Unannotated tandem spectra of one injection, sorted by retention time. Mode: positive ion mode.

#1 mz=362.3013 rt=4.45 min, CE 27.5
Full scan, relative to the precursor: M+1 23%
63.9081; 1
68.0753; 1
91.9486; 2
91.9537; 3
238.8743; 2
362.3038; 100

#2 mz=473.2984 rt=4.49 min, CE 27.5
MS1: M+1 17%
57.8928; 30
91.9536; 100
141.9300; 30
286.9315; 38
325.1534; 33
355.6671; 32

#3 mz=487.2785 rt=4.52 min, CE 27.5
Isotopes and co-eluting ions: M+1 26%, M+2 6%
52.9901; 33
91.9508; 100
136.8192; 35
146.9821; 44

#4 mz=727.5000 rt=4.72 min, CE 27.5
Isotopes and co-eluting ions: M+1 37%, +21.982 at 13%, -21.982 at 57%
91.9544; 7
99.0555; 4
137.8378; 3
346.3342; 11
448.2827; 18
459.2578; 4
466.2313; 6
466.2940; 100
509.3350; 18
567.6931; 4
687.8619; 4

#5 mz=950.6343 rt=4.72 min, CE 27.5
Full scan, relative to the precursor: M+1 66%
87.0439; 5
89.0601; 11
91.9507; 18
133.0862; 10
203.1074; 6
221.1180; 10
259.1701; 100
261.2663; 5
503.3076; 5
521.0441; 4

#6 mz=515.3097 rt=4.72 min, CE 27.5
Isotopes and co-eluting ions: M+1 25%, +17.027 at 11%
69.8858; 18
91.9491; 44
119.1556; 17
146.9824; 100
196.0462; 22
214.9749; 19
233.9270; 19
271.8176; 19
334.1349; 21
369.3412; 27
393.2585; 21
492.2952; 23
515.3121; 81

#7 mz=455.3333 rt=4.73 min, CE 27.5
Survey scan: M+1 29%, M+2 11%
53.9764; 2
67.9428; 2
91.9540; 6
100.9607; 2
142.0838; 2
153.1584; 2
311.3127; 2
440.7053; 3
455.3358; 100

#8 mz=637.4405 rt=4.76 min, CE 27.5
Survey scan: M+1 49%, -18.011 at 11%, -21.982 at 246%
59.9325; 7
91.9504; 20
100.8827; 9
107.9799; 10
121.9013; 8
128.9810; 9
303.9433; 9
359.2175; 100

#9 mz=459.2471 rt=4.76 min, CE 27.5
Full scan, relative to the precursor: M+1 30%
63.0765; 22
91.9481; 43
91.9541; 79
103.8983; 25
146.9823; 53
197.1347; 26
459.2479; 100

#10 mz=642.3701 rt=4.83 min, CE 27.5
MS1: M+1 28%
52.9791; 10
58.8924; 9
65.8952; 8
91.9485; 26
91.9544; 19
104.1074; 97
105.9302; 11
146.9824; 21
249.1577; 11
459.4034; 17
515.3137; 100
550.4745; 12
574.3887; 17

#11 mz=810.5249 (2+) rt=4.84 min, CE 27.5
133.0857; 17
184.0740; 58
184.9167; 8
213.5333; 9
232.5140; 8
305.6991; 9
309.2804; 34
310.6256; 9
359.3977; 9
387.6983; 9
420.8003; 9
627.4597; 100
751.4542; 36
1091.6884; 12

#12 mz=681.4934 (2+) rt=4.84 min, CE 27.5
94.2961; 20
94.6598; 17
116.7486; 20
132.9894; 19
133.0863; 100
177.1125; 28
242.7365; 20
266.5561; 21
327.2289; 29
433.2103; 21

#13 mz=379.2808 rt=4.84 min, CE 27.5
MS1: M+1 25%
88.0834; 12
184.8020; 13
359.2691; 13
374.7520; 16
379.2830; 100

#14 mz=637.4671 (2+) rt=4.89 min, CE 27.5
89.0599; 100
91.9525; 25
102.0679; 9
133.0865; 61
177.1130; 30
423.9598; 10
637.4681; 13

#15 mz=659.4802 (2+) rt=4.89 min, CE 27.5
91.9491; 46
133.0866; 100
155.1010; 21
177.1129; 50
188.9618; 23
428.5052; 27
574.3806; 41

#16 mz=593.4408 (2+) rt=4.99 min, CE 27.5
87.0442; 6
89.0600; 54
91.9532; 20
133.0865; 31
142.9391; 100
155.1000; 6
164.9210; 13
177.1127; 14
184.0736; 9
511.2857; 7
519.6866; 5
783.2423; 5
896.9755; 6
1131.9816; 6

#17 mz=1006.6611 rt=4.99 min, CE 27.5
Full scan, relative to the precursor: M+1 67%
89.0601; 90
91.9523; 64
133.0866; 52
219.1764; 37
309.2783; 48
321.1338; 60
377.1992; 88
415.1759; 100
471.2396; 65
487.1997; 81
543.2618; 50
563.2280; 39
619.2869; 38
635.2498; 49

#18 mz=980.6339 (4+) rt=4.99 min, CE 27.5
309.2800; 100
310.2841; 23
319.9827; 19
501.7906; 19
590.6995; 21
1762.4314; 21
3591.5432; 30

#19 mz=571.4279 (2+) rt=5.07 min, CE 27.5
89.0600; 100
91.9540; 24
133.0865; 47
142.9390; 35
177.1127; 23
183.9232; 15
236.3299; 15
252.3852; 14
302.7112; 16
323.6355; 16
379.5934; 14
552.6753; 16
694.4080; 17
1128.9554; 18

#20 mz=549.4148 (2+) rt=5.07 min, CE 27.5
78.2877; 17
83.3590; 18
89.0600; 100
91.9511; 93
94.5082; 19
117.5503; 18
133.0864; 66
161.2944; 18
275.4753; 18
340.8268; 19
377.1881; 83
385.2453; 19
433.2519; 59
508.3964; 22

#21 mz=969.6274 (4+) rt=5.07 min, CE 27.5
303.4871; 17
309.2792; 100
310.2832; 30
319.4182; 12
427.3157; 17
467.1189; 16
1426.6620; 17
1825.1511; 20
2769.1079; 22

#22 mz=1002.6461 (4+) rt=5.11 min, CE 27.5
277.3583; 11
309.2792; 100
371.7600; 12
800.3672; 13
1005.4966; 14
2356.5725; 20
3385.0276; 19
3423.0771; 17

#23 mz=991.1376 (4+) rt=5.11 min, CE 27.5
275.1806; 12
309.2798; 100
310.2859; 17
368.3057; 13
569.5934; 15
630.2978; 15
678.7109; 15
751.2043; 15
1735.5438; 18
2550.1792; 22
2819.5544; 20
2843.2534; 21
2855.6841; 21

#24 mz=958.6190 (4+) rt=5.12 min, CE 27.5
309.2796; 100
310.2824; 16
352.0904; 10
508.4482; 11
767.1146; 13
1261.3982; 14
1963.9574; 17

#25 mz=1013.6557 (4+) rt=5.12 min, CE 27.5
307.2657; 22
309.2791; 100
310.2842; 27
564.3882; 17
920.1504; 21
965.6358; 20
1945.2335; 22

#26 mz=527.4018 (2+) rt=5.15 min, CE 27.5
91.9490; 100
91.9540; 67
115.6527; 43
129.1834; 46
133.0868; 67
145.7039; 43
163.1354; 44
220.5943; 48

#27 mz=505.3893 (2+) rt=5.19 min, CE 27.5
79.0060; 30
91.9476; 49
91.9537; 100
96.9374; 24
123.5137; 29
127.9660; 24
163.2690; 28
205.0154; 31
220.2079; 27
507.7646; 28
569.6865; 36
598.9338; 33

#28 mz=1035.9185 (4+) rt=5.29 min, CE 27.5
305.9527; 15
309.2796; 100
310.2846; 25
462.9685; 21
574.4415; 17
600.3081; 17
624.1847; 16
1479.5579; 22
2191.5437; 25
2680.7227; 29
2734.5950; 23

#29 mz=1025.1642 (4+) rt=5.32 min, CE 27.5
284.2454; 9
309.2801; 100
310.2836; 20
338.4329; 9
681.3876; 12
871.6945; 13
2502.0173; 17
2582.7939; 14

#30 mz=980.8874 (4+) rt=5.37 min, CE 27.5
284.2404; 6
309.2794; 100
310.2838; 19
350.5611; 6
359.9861; 7
385.6684; 6
568.6853; 7
754.7172; 7
830.7117; 8
910.7228; 8
2197.0132; 9

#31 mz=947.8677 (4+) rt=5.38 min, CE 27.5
283.1746; 8
309.2790; 100
310.2519; 7
310.2841; 27
460.6759; 8
513.8066; 8
578.8572; 8
592.1565; 9
643.6232; 8
770.1273; 9
1065.0442; 11
1263.7561; 10
1310.9095; 11
1593.0981; 17

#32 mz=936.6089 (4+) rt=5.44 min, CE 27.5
306.1566; 8
309.2797; 100
310.2823; 13
417.6642; 8
455.7305; 10
520.8165; 10
575.9595; 10
748.7905; 12
3309.8718; 17

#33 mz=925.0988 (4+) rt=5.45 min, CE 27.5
277.8878; 13
283.1761; 13
303.2962; 12
309.2798; 100
310.2865; 19
346.6527; 13
448.9205; 16
666.8952; 17
719.4550; 15

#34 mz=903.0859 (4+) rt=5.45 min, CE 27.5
309.2813; 100
361.4088; 15
421.3066; 16
518.0225; 16
629.5868; 17
861.9517; 21
3325.8584; 25

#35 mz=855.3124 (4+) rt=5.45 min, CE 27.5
272.8208; 8
273.3773; 8
283.5346; 8
307.2651; 9
309.2791; 100
310.2831; 15
369.6779; 9
397.6306; 8
481.7612; 10
1977.3370; 12

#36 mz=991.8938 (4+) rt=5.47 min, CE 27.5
283.1767; 12
309.2800; 100
310.2831; 16
451.2345; 7
593.6138; 8
727.7266; 10
1597.0776; 13

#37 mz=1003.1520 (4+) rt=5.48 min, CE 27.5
279.3432; 6
309.2797; 100
310.2832; 15
454.1516; 6
508.5883; 8
561.2125; 7
682.7274; 10
1020.9966; 8
1600.7120; 10
2321.7451; 10
3700.6814; 11

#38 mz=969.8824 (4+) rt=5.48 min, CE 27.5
271.1769; 5
309.2796; 100
310.2833; 21
327.2015; 7
349.1361; 5
350.9729; 5
591.8511; 6
625.5350; 5
1115.0148; 6
1221.6909; 7
1537.0175; 7
2828.3525; 8

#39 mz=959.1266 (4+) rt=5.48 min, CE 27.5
309.2801; 100
310.2827; 23
487.4257; 7
499.8405; 8
640.4402; 8
1580.3657; 8
1591.3011; 9
1918.1493; 8
2538.3086; 9

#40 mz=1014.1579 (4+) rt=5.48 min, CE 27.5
309.2787; 100
310.2826; 32
322.9576; 8
327.2020; 13
382.0722; 10
406.4201; 10
497.9373; 10
1006.6737; 12
3516.3425; 14

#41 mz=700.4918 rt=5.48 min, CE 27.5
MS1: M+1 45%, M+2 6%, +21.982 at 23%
62.0604; 16
83.9613; 11
91.9512; 26
121.1199; 13
140.8255; 15
219.1753; 48
220.8223; 16
341.3066; 100

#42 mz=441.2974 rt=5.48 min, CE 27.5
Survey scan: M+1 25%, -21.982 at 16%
56.8909; 10
62.0113; 11
91.9521; 27
297.7600; 14
387.4020; 14
388.3169; 16
426.7982; 14
441.2975; 100

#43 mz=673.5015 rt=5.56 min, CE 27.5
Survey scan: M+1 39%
91.9477; 10
91.9540; 22
139.0296; 5
337.2348; 12
632.1614; 6
650.5599; 8
673.5038; 100

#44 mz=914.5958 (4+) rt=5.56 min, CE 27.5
267.5405; 7
286.1832; 7
304.1740; 8
309.2805; 100
310.2837; 24
311.2869; 8
352.8985; 11
891.7051; 9
1120.4069; 11
3050.7207; 12
3229.2334; 12
3441.9207; 13

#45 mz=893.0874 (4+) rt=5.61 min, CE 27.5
309.2795; 100
310.2835; 19
510.6848; 10
548.2393; 13
944.4754; 11
1659.5480; 13
2052.2009; 13
3498.2593; 17

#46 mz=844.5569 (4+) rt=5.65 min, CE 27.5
309.2788; 100
310.2845; 25
310.6351; 8
525.8225; 10
661.4827; 22
785.4780; 38
819.0579; 12
1274.4647; 13
1513.2716; 11
1805.6644; 12
2417.0713; 15
3123.5754; 16
3154.2976; 12

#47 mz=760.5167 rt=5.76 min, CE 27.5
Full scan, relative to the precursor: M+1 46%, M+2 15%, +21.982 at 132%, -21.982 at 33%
71.9183; 5
73.0723; 5
91.9534; 15
100.0736; 6
148.0044; 100
153.8405; 6
173.8749; 6
184.0740; 100
214.0027; 6
242.7592; 6
275.2206; 7
309.2793; 8
493.1796; 8
502.2614; 17

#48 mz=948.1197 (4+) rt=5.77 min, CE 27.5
270.4061; 11
309.2788; 100
310.2823; 21
336.6371; 12
349.4736; 10
508.4677; 18
677.0242; 13
1660.2408; 17
1765.2911; 15

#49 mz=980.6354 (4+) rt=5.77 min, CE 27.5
278.0231; 11
309.2791; 100
310.2831; 34
417.1486; 15
508.2556; 22
1037.1901; 18
1310.7263; 21
1701.3763; 20
2043.5181; 21
2802.4722; 22

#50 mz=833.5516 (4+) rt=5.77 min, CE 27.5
309.2801; 100
310.2829; 20
609.3388; 8
650.5245; 9
697.4781; 9
736.4071; 10
869.0054; 10
2262.2622; 11

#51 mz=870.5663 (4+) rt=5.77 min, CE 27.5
309.2799; 100
310.2834; 14
425.6042; 15
583.7743; 15
687.4979; 70
718.1627; 18
724.3660; 15
738.1115; 17
752.0573; 16
811.4900; 61
827.3427; 17
932.9080; 17
992.6611; 17
1369.9303; 18

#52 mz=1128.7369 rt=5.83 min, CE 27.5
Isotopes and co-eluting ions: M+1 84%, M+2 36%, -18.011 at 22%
91.9540; 48
152.8804; 16
159.1142; 15
219.1762; 21
461.2198; 32
495.3751; 17
609.2726; 100
665.3297; 58
721.3915; 39
856.3910; 20

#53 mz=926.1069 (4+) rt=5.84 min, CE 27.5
256.7498; 12
309.2798; 100
310.2852; 18
337.2748; 15

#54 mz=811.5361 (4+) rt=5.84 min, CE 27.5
309.2788; 100
310.2811; 17
342.5133; 10
351.2415; 11
358.1653; 9
369.9833; 10
561.5685; 11
617.3639; 10
752.5195; 14
1000.5801; 11

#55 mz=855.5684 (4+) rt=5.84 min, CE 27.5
255.6329; 9
289.8652; 8
309.2801; 100
310.2826; 18
311.2881; 9
315.1440; 9
333.4686; 8
342.5384; 8
366.5022; 8
508.4826; 10
547.7310; 11
1419.4121; 13
2880.8767; 13

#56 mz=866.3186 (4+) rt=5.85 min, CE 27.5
309.2790; 100
323.7722; 15
364.8701; 15
508.5425; 31
742.7023; 15
3246.3347; 19

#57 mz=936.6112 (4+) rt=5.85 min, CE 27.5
274.0773; 14
309.2796; 100
327.2007; 17
597.4317; 14
612.5309; 13
807.4820; 14
868.8939; 17
926.0601; 16
962.4366; 16
1445.1971; 16
1597.0251; 16
1760.9663; 22
1895.1760; 16
2169.7124; 16

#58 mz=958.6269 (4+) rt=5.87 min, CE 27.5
292.4668; 7
309.2796; 100
310.2840; 28
317.3924; 8
338.4333; 8
380.0973; 9
418.0766; 10
3747.4802; 15

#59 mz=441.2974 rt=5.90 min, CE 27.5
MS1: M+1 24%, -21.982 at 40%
81.0964; 12
91.9483; 30
91.9546; 47
335.7627; 17
441.2957; 100

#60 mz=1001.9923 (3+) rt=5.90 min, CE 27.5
205.8019; 8
205.9622; 9
302.8005; 9
309.2798; 100
310.2818; 22
367.7069; 10
442.6616; 11
607.3773; 11
1833.1128; 14
2740.8298; 15

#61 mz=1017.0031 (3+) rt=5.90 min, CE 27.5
309.2784; 100
310.2846; 25
332.4487; 13
344.3683; 12
358.4759; 13
431.1041; 14
449.5594; 15
505.0037; 16
544.8929; 15
1428.1807; 19
1691.1542; 21
2638.4409; 22

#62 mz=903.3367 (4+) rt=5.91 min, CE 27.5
253.0875; 18
270.5671; 19
285.4275; 16
309.2788; 100
482.7970; 22
531.0207; 20
636.2682; 27
688.2882; 24
792.9278; 25
1130.7155; 27
1226.2004; 25
1402.3662; 29
1594.6331; 30
2366.2861; 29

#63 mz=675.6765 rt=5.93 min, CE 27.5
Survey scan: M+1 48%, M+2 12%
86.8933; 43
91.9485; 43
91.9533; 90
115.8888; 42
115.9385; 38
133.0029; 41
184.0740; 100
338.3410; 89
366.3322; 49

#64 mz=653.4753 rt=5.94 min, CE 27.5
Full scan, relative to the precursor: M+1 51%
70.9800; 7
91.9491; 28
128.9380; 7
143.1824; 7
408.8621; 9
519.6813; 8
529.3058; 8
653.4758; 100

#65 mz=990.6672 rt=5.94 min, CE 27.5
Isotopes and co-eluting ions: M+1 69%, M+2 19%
89.0599; 33
91.9512; 58
196.2368; 16
219.1757; 38
471.2037; 100
527.2650; 29
563.2284; 25
583.3241; 34
979.1086; 18

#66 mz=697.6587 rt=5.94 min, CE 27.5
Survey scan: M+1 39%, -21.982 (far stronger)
91.9499; 74
309.2813; 31
337.2791; 27
358.0435; 30
360.3239; 100
367.7847; 32
404.2711; 31

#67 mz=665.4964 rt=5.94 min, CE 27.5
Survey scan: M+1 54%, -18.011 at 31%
53.9648; 7
90.1096; 7
91.9495; 19
91.9547; 12
109.0859; 7
501.8740; 9
665.4986; 100

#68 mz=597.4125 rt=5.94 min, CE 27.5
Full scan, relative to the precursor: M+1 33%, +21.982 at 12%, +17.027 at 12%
55.0250; 18
67.9566; 20
91.9505; 100
220.2087; 20
246.0144; 24
308.7184; 26
481.5486; 28
508.3604; 31
597.4175; 64

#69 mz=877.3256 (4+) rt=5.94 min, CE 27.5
295.1974; 17
309.2784; 100
1395.7743; 26
1749.0037; 24
2324.1316; 25

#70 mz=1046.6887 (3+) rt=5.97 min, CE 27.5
217.6182; 9
219.3194; 10
309.2795; 100
310.2830; 25
563.9951; 13
934.4152; 16
1884.3325; 16
2713.7173; 18

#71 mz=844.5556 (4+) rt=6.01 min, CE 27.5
298.7083; 10
305.5177; 11
307.2147; 11
309.2795; 100
310.2809; 17
648.4628; 15
661.4807; 100
785.4749; 62
844.5499; 39
1275.6292; 13
2101.3799; 19
3191.7705; 16

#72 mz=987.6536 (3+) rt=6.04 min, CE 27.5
211.9274; 8
254.2796; 8
302.3123; 8
305.5190; 9
309.2797; 100
310.2830; 13
350.8770; 9
367.0682; 9
372.4065; 9
511.7283; 10
549.1509; 10
688.7934; 12
1349.3435; 12
2480.9634; 11

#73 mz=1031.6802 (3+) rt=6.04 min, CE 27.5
218.8417; 7
253.6960; 8
309.2796; 100
310.2837; 21
392.1587; 10
476.4478; 10
744.9540; 12
1734.5481; 15

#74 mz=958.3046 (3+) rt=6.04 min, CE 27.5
202.4184; 7
208.6164; 6
216.6986; 6
309.2787; 100
310.2838; 16
339.8315; 8
449.7736; 9
549.3362; 9
603.2322; 10
948.1530; 11
1137.6318; 10
2059.2695; 14
2495.9475; 15

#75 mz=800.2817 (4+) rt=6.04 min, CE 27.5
309.2792; 100
310.2841; 13
311.2877; 10
376.2303; 10
423.6146; 9
430.9421; 11
522.4779; 11
615.6080; 13
760.4363; 11
778.6552; 11
980.2110; 14
2001.6571; 14
2023.2297; 14
2543.8889; 14

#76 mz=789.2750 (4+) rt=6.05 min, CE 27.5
222.5665; 14
232.1891; 11
255.7616; 13
309.2790; 100
310.2826; 22
415.6655; 14
646.1711; 14
1170.7812; 20

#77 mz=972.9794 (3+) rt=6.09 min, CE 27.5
212.3963; 9
309.1151; 8
309.2794; 100
310.2856; 13
379.6150; 8
438.2500; 9
623.8562; 11
929.6487; 9
1317.0410; 11
1404.8958; 13
2070.1831; 15

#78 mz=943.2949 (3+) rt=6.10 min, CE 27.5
244.7621; 10
309.2798; 100
310.2836; 24
389.5369; 12
464.2729; 13
543.7866; 13

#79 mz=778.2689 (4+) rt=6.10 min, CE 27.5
230.5124; 14
239.9178; 17
308.1816; 19
309.2803; 100
314.2182; 15
344.9403; 19
1038.7946; 23
1242.0472; 25
2130.4780; 26
2198.6760; 27

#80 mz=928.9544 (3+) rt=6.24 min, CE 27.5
251.9797; 12
309.2802; 100
310.2835; 19
316.2530; 8
352.9530; 10
450.5198; 12
514.9699; 10
529.5488; 11
536.0327; 12
795.9863; 12

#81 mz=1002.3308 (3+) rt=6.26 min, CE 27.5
309.2794; 100
310.2812; 15
734.3795; 8
1660.6252; 12

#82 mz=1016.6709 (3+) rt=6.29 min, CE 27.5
214.3960; 8
309.2796; 100
310.2821; 12
360.7858; 10
364.3341; 9
375.1990; 11
622.3445; 12
1187.9730; 14
1229.3796; 13

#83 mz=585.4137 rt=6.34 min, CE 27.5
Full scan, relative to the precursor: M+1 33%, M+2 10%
69.0065; 6
91.9537; 12
173.1494; 7
176.1685; 7
195.1727; 8
263.7152; 8
380.9004; 9
482.9795; 8
585.4153; 100

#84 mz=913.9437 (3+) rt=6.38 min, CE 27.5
195.3539; 7
219.9790; 9
257.9647; 8
306.4761; 9
309.2803; 100
310.2846; 22
328.2254; 10
328.4637; 9
382.7926; 10
1025.6240; 11
1130.5061; 13
2339.8198; 15

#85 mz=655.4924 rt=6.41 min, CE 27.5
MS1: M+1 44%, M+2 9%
91.9475; 8
91.9536; 14
286.9522; 4
301.2142; 5
319.2268; 11
375.2539; 7
380.0841; 4
397.1781; 4
546.6113; 4
547.0223; 4
655.4931; 100

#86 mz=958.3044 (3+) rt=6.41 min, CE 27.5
217.2403; 7
218.3808; 7
292.6363; 7
309.2792; 100
310.2843; 9
413.0719; 8
464.4304; 11
832.9819; 10
1202.4878; 11
1536.2651; 11
2410.6306; 13

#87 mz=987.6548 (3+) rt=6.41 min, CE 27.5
257.2237; 8
273.7359; 9
308.6347; 9
309.2795; 100
310.2840; 17
314.1507; 8
332.8675; 10
353.3110; 9
404.7673; 10
622.5649; 12
682.6545; 11
1683.3250; 14
2205.5020; 15

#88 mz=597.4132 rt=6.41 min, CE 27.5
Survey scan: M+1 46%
50.0463; 23
79.9651; 26
91.9475; 29
91.9527; 98
249.7526; 30
420.0981; 33
532.1744; 31
549.0748; 34
597.4108; 100

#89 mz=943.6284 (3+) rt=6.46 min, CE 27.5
309.2795; 100
310.2830; 14
388.4007; 7
1390.1742; 13
1536.7227; 11
1550.4692; 12
2230.9119; 11

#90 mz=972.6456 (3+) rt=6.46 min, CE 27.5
309.2792; 100
310.2815; 16
364.2879; 9
721.7715; 10
866.5838; 11
1295.2919; 11

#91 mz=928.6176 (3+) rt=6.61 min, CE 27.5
205.6678; 9
208.7275; 8
213.6029; 8
214.8785; 8
215.2860; 7
245.5851; 8
263.1674; 8
277.2300; 11
309.2798; 100
310.2851; 14
407.1986; 11
1220.7363; 15

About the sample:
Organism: Mus musculus
Mass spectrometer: Thermo Q Exactive Orbitrap
Run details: medium: control diet; treatment: vehicle; material: blood plasma; sample source: Plasma; diet: ctrl; chromatography: Reversed phase; Thermo Acclaim C30 (150 x 2.1mm,3um)
Title: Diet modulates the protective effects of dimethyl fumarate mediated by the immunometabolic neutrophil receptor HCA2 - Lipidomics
